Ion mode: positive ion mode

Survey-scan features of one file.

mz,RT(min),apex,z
553.312,6.36,5.7e3,-
435.312,6.36,5.3e3,2
618.250,6.36,5.2e3,-
619.261,6.36,4.9e3,-
604.434,6.36,4.5e3,-
399.251,6.36,2.8e4,-
603.295,6.36,1.9e4,-
400.548,6.36,1.5e4,-
365.136,6.36,7.2e3,-
532.620,6.36,5.0e3,-
555.292,6.36,4.9e3,-
471.330,6.37,2.8e4,-
322.632,6.37,6.1e3,-
488.583,6.37,6.1e3,-
315.181,6.37,5.2e3,-
521.791,6.37,5.1e3,-
517.392,6.37,4.5e3,-
255.144,6.37,4.1e3,-
611.250,6.37,3.8e3,-
509.287,6.37,6.3e3,1
465.260,6.37,6.2e3,1
383.278,6.38,2.8e4,-
472.361,6.38,2.6e4,-
428.333,6.38,2.5e4,1
271.154,6.38,1.0e4,1
356.283,6.38,6.5e3,-
408.291,6.38,4.5e3,-
73.532,6.38,3.9e3,-
231.907,6.38,3.6e3,-
130.966,6.38,7.9e3,-
356.278,6.38,5.9e3,-
474.266,6.38,5.7e3,-
227.130,6.38,3.8e3,-
603.535,6.38,3.7e3,1
473.265,6.39,2.3e4,1
384.307,6.39,1.1e4,1
255.945,6.39,7.6e3,-
61.008,6.39,6.7e3,-
437.203,6.39,4.4e3,-
627.532,6.39,4.1e3,-
274.121,6.39,3.8e3,-
229.139,6.39,3.6e3,-
142.977,6.39,2.0e4,-
337.273,6.39,2.0e4,1
547.234,6.39,1.4e4,1
531.269,6.39,1.4e4,1
167.013,6.39,9.1e3,-
151.034,6.39,4.0e3,-
97.992,6.40,2.6e4,-
214.918,6.40,2.4e4,1
84.960,6.40,2.1e4,-
81.521,6.40,2.1e4,-
110.009,6.40,1.2e4,-
303.232,6.40,6.5e3,1
239.966,6.40,5.1e3,-
272.933,6.40,4.6e3,-
185.114,6.40,4.4e3,-
198.939,6.40,4.3e3,-
158.961,6.40,4.3e3,-
147.037,6.40,4.0e3,-
491.276,6.40,4.0e3,-
143.996,6.40,1.2e4,-
184.002,6.40,7.1e3,-
125.083,6.40,4.6e3,-
82.014,6.40,4.4e3,-
327.246,6.40,3.6e3,-
123.040,6.41,9.1e3,-
112.977,6.41,7.9e3,-
128.019,6.41,5.6e3,-
134.117,6.41,4.1e3,-
279.092,6.42,1.1e4,-
156.041,6.42,5.8e3,-
284.330,6.42,2.2e4,-
572.373,6.42,3.7e3,1
470.382,6.43,7.4e3,-
278.607,6.43,6.6e3,-
301.607,6.43,5.5e3,2
240.099,6.43,4.8e3,-
536.228,6.43,6.9e3,1
704.570,6.43,4.1e3,-
251.642,6.44,1.4e4,2
510.354,6.44,8.4e3,-
480.817,6.44,8.0e3,-
629.312,6.44,2.5e4,1
480.705,6.44,2.3e4,-
457.202,6.44,1.2e4,-
498.231,6.44,1.2e4,-
308.294,6.44,9.9e3,1
539.281,6.44,9.5e3,2
531.285,6.44,6.8e3,-
644.261,6.44,6.1e3,-
331.623,6.44,5.6e3,-
322.631,6.45,2.6e4,2
372.347,6.45,1.9e4,1
544.758,6.45,1.3e4,-
314.643,6.45,9.5e3,2
612.318,6.45,5.1e3,-
645.277,6.45,4.9e3,-
623.296,6.45,1.7e4,1
426.566,6.45,9.6e3,-
512.315,6.45,9.5e3,2
562.314,6.45,7.5e3,-
628.286,6.45,4.6e3,-
578.273,6.45,4.0e3,-
240.099,6.46,8.3e3,-
805.002,6.46,7.6e3,2
757.920,6.46,7.0e3,2
470.287,6.46,6.2e3,-
331.124,6.46,5.8e3,-
497.749,6.46,4.7e3,-
143.953,6.46,4.3e3,-
368.544,6.46,4.1e3,3
288.138,6.46,3.8e3,-
939.566,6.46,3.7e3,1
289.658,6.46,2.3e4,2
955.547,6.46,2.2e4,1
282.652,6.46,1.3e4,-
590.328,6.46,1.0e4,1
550.314,6.46,8.8e3,2
271.650,6.46,8.1e3,-
836.497,6.46,6.5e3,2
917.593,6.46,5.9e3,1
374.203,6.46,5.7e3,3
778.939,6.46,4.1e3,1
802.000,6.47,1.9e4,2
533.844,6.47,1.7e4,-
533.345,6.47,1.5e4,-
239.636,6.47,1.4e4,-
528.361,6.47,1.2e4,-
770.961,6.47,1.2e4,2
477.777,6.47,1.1e4,-
373.872,6.47,1.0e4,3
280.959,6.47,8.2e3,-
288.638,6.47,5.5e3,2
583.808,6.47,4.4e3,-
794.014,6.47,4.0e3,2
289.651,6.47,2.4e4,-
184.073,6.47,2.2e4,-
561.313,6.47,2.0e4,-
526.887,6.47,1.4e4,-
510.287,6.47,1.4e4,2
875.584,6.47,1.4e4,1
518.776,6.47,1.3e4,-
521.325,6.47,1.1e4,-
552.319,6.47,1.0e4,2
759.972,6.47,9.5e3,-
499.530,6.47,6.3e3,-
501.296,6.47,5.3e3,2
506.781,6.47,4.2e3,-
810.446,6.47,4.1e3,2
487.745,6.47,4.0e3,-
479.771,6.47,3.9e3,-
456.219,6.48,2.8e4,-
284.295,6.48,2.6e4,1
717.942,6.48,2.5e4,2
417.236,6.48,2.4e4,1
439.896,6.48,2.2e4,-
736.917,6.48,1.6e4,2
364.259,6.48,1.6e4,1
508.286,6.48,1.5e4,2
737.413,6.48,1.2e4,2
230.638,6.48,1.1e4,2
981.611,6.48,9.2e3,1
395.251,6.48,7.9e3,-
509.285,6.48,7.7e3,2
435.225,6.48,7.6e3,1
507.283,6.48,7.6e3,-
728.932,6.48,7.4e3,2
998.092,6.48,7.2e3,1
956.061,6.48,4.4e3,-
709.953,6.48,4.3e3,1
240.625,6.48,4.2e3,-
387.196,6.48,4.0e3,-
420.287,6.48,2.9e4,1
474.227,6.48,1.8e4,-
251.152,6.48,1.1e4,-
494.218,6.48,1.1e4,1
476.746,6.48,9.2e3,-
479.297,6.48,8.8e3,-
290.639,6.48,8.4e3,2
395.256,6.48,8.1e3,-
460.500,6.48,6.9e3,-
449.783,6.48,6.8e3,-
870.484,6.48,6.7e3,1
897.556,6.48,6.6e3,1
694.888,6.48,5.2e3,2
159.947,6.48,4.6e3,-
521.833,6.48,4.6e3,-
240.622,6.48,4.2e3,-
415.190,6.49,5.0e3,-
780.994,6.49,4.0e3,1
260.658,6.49,1.9e4,2
522.249,6.49,1.9e4,-
478.789,6.49,1.8e4,-
257.601,6.49,1.1e4,-
506.271,6.49,1.0e4,-
247.630,6.49,8.1e3,-
451.211,6.49,8.0e3,-
470.299,6.49,4.4e3,2
345.168,6.49,3.8e3,-
539.239,6.50,9.6e3,-
480.741,6.50,9.4e3,-
544.232,6.50,4.0e3,-
564.297,6.50,1.1e4,1
251.652,6.50,8.1e3,-
443.254,6.50,5.4e3,-
321.210,6.51,1.8e4,-
198.939,6.51,1.3e4,-
280.097,6.51,1.0e4,-
231.906,6.51,7.1e3,-
548.371,6.52,1.3e4,1
301.621,6.52,5.7e3,-
595.352,6.52,5.6e3,-
327.290,6.52,5.5e3,1
570.352,6.52,4.6e3,-
472.362,6.52,4.6e3,-
518.258,6.53,2.5e4,1
305.663,6.53,9.7e3,2
340.295,6.53,6.8e3,1
298.346,6.53,6.3e3,-
271.653,6.53,3.7e3,-
594.350,6.53,1.8e4,-
414.356,6.53,7.6e3,1
300.993,6.53,7.0e3,1
363.318,6.53,6.4e3,-
625.391,6.53,6.2e3,-
428.334,6.53,4.9e3,-
494.316,6.54,5.4e3,-
398.361,6.55,5.0e3,1
259.153,6.55,4.6e3,-
407.284,6.55,3.9e3,-
301.141,6.55,3.8e3,-
468.307,6.55,2.2e4,1
406.274,6.55,1.9e4,-
427.305,6.55,5.7e3,-
383.406,6.55,5.4e3,-
331.125,6.55,4.8e3,-
399.176,6.56,7.9e3,-
342.336,6.56,6.2e3,-
355.068,6.56,3.8e3,1
411.092,6.56,9.6e3,1
225.911,6.56,5.9e3,-
452.373,6.57,1.3e4,1
290.158,6.57,4.9e3,-
274.656,6.57,2.5e4,-
533.340,6.57,9.5e3,-
594.307,6.57,5.1e3,1
283.661,6.57,3.9e3,-
510.585,6.58,3.7e3,-
326.377,6.58,7.0e3,1
128.019,6.59,5.1e3,-
125.084,6.59,5.1e3,-
531.280,6.60,4.3e3,2
512.306,6.61,1.2e4,2
217.104,6.61,3.9e3,-
440.410,6.61,9.0e3,1
243.647,6.62,1.7e4,-
414.358,6.62,9.4e3,1
518.319,6.62,6.1e3,-
965.558,6.62,4.8e3,1
810.592,6.62,3.8e3,-
483.286,6.62,2.2e4,2
252.136,6.62,2.2e4,2
292.300,6.62,2.1e4,1
464.816,6.62,2.1e4,1
482.234,6.62,1.6e4,-
443.248,6.62,1.5e4,-
270.609,6.62,1.1e4,-
565.255,6.62,8.5e3,1
310.313,6.62,8.1e3,-
244.146,6.62,5.9e3,-
441.207,6.63,9.9e3,1
520.235,6.63,8.6e3,1
310.309,6.63,7.7e3,1
780.542,6.63,7.5e3,-
446.300,6.63,6.7e3,-
390.275,6.63,4.4e3,1
726.558,6.63,4.3e3,-
293.301,6.63,4.2e3,-
400.303,6.63,3.9e3,-
530.359,6.63,2.8e4,1
806.564,6.63,6.5e3,1
125.082,6.63,5.1e3,-
805.550,6.63,3.7e3,-
528.341,6.64,2.0e4,-
273.667,6.64,1.7e4,2
272.659,6.64,1.5e4,-
548.608,6.64,9.5e3,-
525.313,6.64,9.4e3,2
586.326,6.64,5.8e3,-
655.325,6.64,4.2e3,1
472.362,6.64,3.9e3,-
632.323,6.64,7.4e3,1
229.139,6.64,4.2e3,-
450.295,6.65,1.6e4,1
285.674,6.65,5.4e3,-
468.531,6.65,5.1e3,-
490.290,6.65,1.5e4,1
253.633,6.65,1.4e4,-
368.351,6.65,7.9e3,-
463.213,6.65,7.1e3,-
617.310,6.67,4.7e3,1
375.248,6.67,3.7e3,-
810.581,6.67,3.7e3,-
283.657,6.67,1.2e4,-
473.264,6.67,8.3e3,-
736.483,6.67,7.5e3,1
275.664,6.67,6.3e3,-
529.335,6.67,4.6e3,-
594.308,6.68,1.9e4,1
316.632,6.68,8.3e3,2
492.346,6.68,6.2e3,-
611.297,6.68,5.7e3,-
510.766,6.68,5.4e3,-
360.362,6.69,4.3e3,-
692.459,6.70,7.1e3,1
722.504,6.70,5.1e3,1
350.327,6.70,2.9e4,1
284.226,6.70,1.6e4,-
151.096,6.70,9.8e3,-
343.224,6.70,6.6e3,1
394.351,6.70,5.9e3,1
669.421,6.70,3.8e3,-
349.295,6.71,2.1e4,-
389.221,6.71,3.8e3,-
464.703,6.72,2.0e4,1
483.286,6.72,9.0e3,2
441.204,6.72,7.2e3,1
228.233,6.72,1.2e4,-
465.538,6.72,5.5e3,-
464.818,6.72,5.2e3,-
406.263,6.72,4.7e3,1
726.557,6.72,4.0e3,-
678.476,6.73,6.1e3,1
477.288,6.73,4.4e3,2
648.432,6.73,6.4e3,1
808.576,6.73,4.8e3,1
279.096,6.74,1.2e4,-
452.530,6.74,8.6e3,-
426.358,6.74,5.5e3,-
474.297,6.74,1.8e4,1
245.635,6.74,1.8e4,2
490.259,6.74,8.9e3,-
447.219,6.74,8.4e3,1
634.450,6.74,7.6e3,1
280.300,6.74,4.2e3,-
266.658,6.75,4.4e3,-
494.359,6.75,2.0e4,1
590.425,6.77,8.8e3,1
604.405,6.77,5.6e3,1
73.532,6.77,4.4e3,-
143.996,6.78,1.1e4,-
255.945,6.78,5.7e3,-
546.399,6.79,8.5e3,1
167.013,6.79,7.6e3,-
128.019,6.79,5.8e3,-
677.337,6.79,5.0e3,1
301.074,6.79,4.4e3,-
410.764,6.79,4.2e3,-
142.977,6.79,1.8e4,-
512.308,6.79,7.3e3,1
349.274,6.79,6.2e3,-
264.640,6.79,5.1e3,-
239.966,6.79,4.8e3,-
534.390,6.79,4.3e3,-
261.130,6.79,4.0e3,-
158.028,6.80,2.5e4,-
394.268,6.80,6.9e3,-
184.003,6.80,6.7e3,-
185.114,6.80,5.7e3,-
264.644,6.80,5.3e3,-
485.236,6.80,5.2e3,-
536.371,6.80,2.4e4,-
560.379,6.80,5.5e3,1
287.662,6.80,4.6e3,-
272.933,6.80,4.0e3,-
558.350,6.80,3.7e3,-
217.104,6.81,6.1e3,-
502.372,6.81,5.3e3,1
234.040,6.81,4.5e3,-
644.371,6.81,4.1e3,1
788.616,6.81,4.1e3,-
110.009,6.81,1.3e4,-
644.379,6.81,4.4e3,-
533.386,6.82,9.1e3,-
343.285,6.82,4.9e3,-
450.285,6.83,6.0e3,-
360.362,6.83,1.9e4,1
419.274,6.83,5.2e3,-
375.250,6.83,5.2e3,1
463.302,6.83,4.0e3,-
245.635,6.84,2.5e4,2
430.387,6.84,2.4e4,1
447.219,6.84,1.1e4,1
523.232,6.84,9.6e3,1
229.139,6.84,5.0e3,-
474.294,6.85,3.1e4,1
452.530,6.85,1.9e4,-
507.267,6.85,1.1e4,1
134.117,6.85,5.3e3,-
